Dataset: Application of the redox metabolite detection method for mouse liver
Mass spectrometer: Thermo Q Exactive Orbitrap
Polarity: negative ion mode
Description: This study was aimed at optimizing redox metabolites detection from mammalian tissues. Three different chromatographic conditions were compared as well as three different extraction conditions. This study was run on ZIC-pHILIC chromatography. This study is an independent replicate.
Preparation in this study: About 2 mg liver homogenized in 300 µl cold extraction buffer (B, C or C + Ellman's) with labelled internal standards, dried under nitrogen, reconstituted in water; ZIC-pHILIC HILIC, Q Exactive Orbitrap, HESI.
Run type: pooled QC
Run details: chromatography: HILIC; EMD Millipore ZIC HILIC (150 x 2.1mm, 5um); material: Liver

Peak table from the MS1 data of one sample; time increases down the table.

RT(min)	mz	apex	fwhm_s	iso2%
19.64	130.087	1.6e4	41	-
19.66	344.878	9.6e4	28	-
19.66	364.874	7.4e4	29	-
19.66	406.881	2.3e4	44	-
19.66	448.837	2.0e4	8	-
19.66	140.966	2.0e4	18	-
19.66	422.858	1.7e4	30	-
19.66	461.843	1.6e4	3	-
19.66	629.786	1.6e4	9	-
19.68	450.842	3.2e4	26	-
19.68	478.858	2.8e4	33	-
19.68	286.922	1.6e4	31	-
19.69	412.886	3.3e4	35	-
19.69	336.889	2.6e4	11	-
19.69	162.093	2.2e4	24	-
19.69	685.779	1.9e4	5	-
19.69	212.075	1.8e4	45	-
19.71	184.968	1.3e5	50	-
19.71	612.799	1.0e5	27	-
19.71	824.730	4.7e4	27	-
19.71	718.765	3.3e4	27	-
19.71	559.816	2.4e4	22	-
19.71	229.935	2.4e4	24	-
19.71	125.024	2.0e4	15	-
19.71	470.838	1.8e4	21	-
19.73	438.865	1.8e4	29	-
19.74	367.882	1.1e5	27	-
19.74	930.693	2.4e4	23	-
19.74	199.134	2.3e4	24	-
19.74	234.158	2.2e4	12	-
19.74	306.898	2.1e4	12	-
19.74	576.803	2.0e4	7	-
19.74	558.802	1.9e4	6	-
19.74	515.831	1.9e4	5	-
19.74	386.881	1.9e4	9	-
19.74	265.164	1.7e4	21	-
19.76	346.915	1.7e4	30	-
19.76	524.830	1.6e4	20	-
19.76	546.824	9.9e4	26	-
19.76	291.895	9.2e4	38	-
